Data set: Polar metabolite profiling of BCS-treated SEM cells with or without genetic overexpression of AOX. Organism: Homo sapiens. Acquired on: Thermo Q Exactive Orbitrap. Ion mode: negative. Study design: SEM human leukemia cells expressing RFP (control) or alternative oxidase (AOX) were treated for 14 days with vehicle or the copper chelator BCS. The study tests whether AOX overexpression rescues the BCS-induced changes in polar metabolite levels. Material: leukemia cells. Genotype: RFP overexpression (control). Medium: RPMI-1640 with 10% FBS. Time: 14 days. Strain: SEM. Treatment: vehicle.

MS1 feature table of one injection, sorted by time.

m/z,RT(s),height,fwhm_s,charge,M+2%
142.963,199,1.2e6,9,-,-
167.994,199,5.0e5,15,-,-
178.999,199,4.5e5,69,-,-
322.981,199,2.8e5,16,-,-
238.072,199,2.4e5,15,-,-
414.919,199,1.8e5,24,-,-
287.997,199,1.3e5,18,-,-
135.971,199,1.2e5,16,-,-
153.988,199,1.2e5,7,-,-
257.030,199,9.6e4,9,-,-
243.160,199,6.3e4,15,-,-
382.973,200,4.8e5,21,-,-
170.009,200,9.2e5,19,-,-
148.988,200,3.0e5,19,-,-
204.981,200,2.7e5,13,-,-
159.066,200,1.7e5,15,-,-
404.930,200,1.2e5,22,-,-
244.026,200,1.0e5,3,-,-
301.995,200,9.2e4,3,-,-
126.987,200,8.9e4,9,-,-
248.080,200,8.2e4,13,-,-
464.893,200,6.8e4,7,-,-
290.979,202,4.4e5,18,1,-
204.977,202,1.5e5,10,-,-
148.946,202,1.4e5,16,-,-
150.997,202,1.3e5,13,-,-
186.965,202,1.2e5,6,-,-
130.023,202,1.0e5,10,-,-
887.860,202,9.4e4,6,-,-
151.963,203,8.0e5,36,-,-
367.971,203,4.1e5,30,-,-
165.997,203,2.6e5,56,-,-
179.003,203,1.9e5,16,-,-
672.909,203,1.5e5,16,-,-
108.995,203,1.0e5,7,-,-
125.997,203,9.7e4,6,-,-
288.015,203,9.6e4,9,-,-
129.030,203,9.2e4,6,-,-
234.158,203,7.3e4,4,-,-
888.856,203,7.1e4,6,-,-
552.934,205,4.1e5,12,1,19
135.030,205,5.1e5,22,-,-
448.920,205,3.5e5,21,-,-
161.009,205,3.1e5,19,-,-
149.000,205,3.0e5,7,-,-
427.172,205,2.5e5,4,-,-
878.867,205,1.8e5,10,-,-
71.014,205,1.7e5,18,-,-
81.046,205,1.2e5,93,-,-
307.212,205,1.1e5,3,-,-
298.047,205,9.0e4,39,-,-
146.025,205,7.8e4,6,-,-
463.905,205,7.1e4,15,-,-
326.188,205,6.1e4,7,-,-
216.933,206,4.1e5,31,-,-
462.901,206,3.3e5,29,-,-
392.986,206,2.7e5,26,-,-
398.995,206,1.4e5,6,-,-
584.909,206,1.2e5,12,-,-
137.997,206,1.0e5,6,-,-
307.961,206,9.5e4,6,-,-
263.954,206,7.6e4,3,-,-
152.971,208,1.1e6,47,-,-
156.966,208,3.7e5,12,-,-
184.952,208,3.5e5,12,-,-
152.984,208,3.4e5,10,-,-
220.019,208,3.4e5,6,-,-
426.976,208,3.3e5,7,-,-
184.968,208,3.2e5,15,-,-
426.709,208,2.3e5,6,-,-
94.996,208,2.0e5,12,-,-
178.984,209,5.0e5,30,-,-
85.029,209,2.7e5,34,-,-
106.996,209,2.1e5,9,-,-
857.886,209,1.6e5,7,-,-
413.959,209,1.6e5,3,-,-
124.012,209,1.2e5,10,-,-
250.145,209,1.1e5,3,-,-
854.888,211,1.2e6,19,-,-
876.869,211,4.8e5,15,-,-
120.009,211,4.4e5,76,-,-
856.885,211,4.3e5,15,-,-
886.859,211,3.3e5,15,-,-
379.007,211,2.6e5,28,-,-
199.948,211,2.2e5,12,-,-
178.929,211,1.8e5,12,-,-
80.980,211,1.7e5,13,-,-
108.975,211,1.7e5,13,-,-
135.056,211,1.6e5,16,-,-
148.946,211,1.5e5,12,-,-
400.949,211,1.5e5,15,-,-
276.981,211,9.7e4,18,-,-
426.985,212,6.0e5,4,-,-
428.873,212,1.0e5,13,-,-
855.890,212,5.5e5,13,-,-
260.923,212,4.9e5,30,-,-
155.000,212,4.8e5,7,-,-
520.963,213,4.4e5,11,1,-
340.954,214,6.5e5,28,-,-
461.907,214,5.5e5,37,-,-
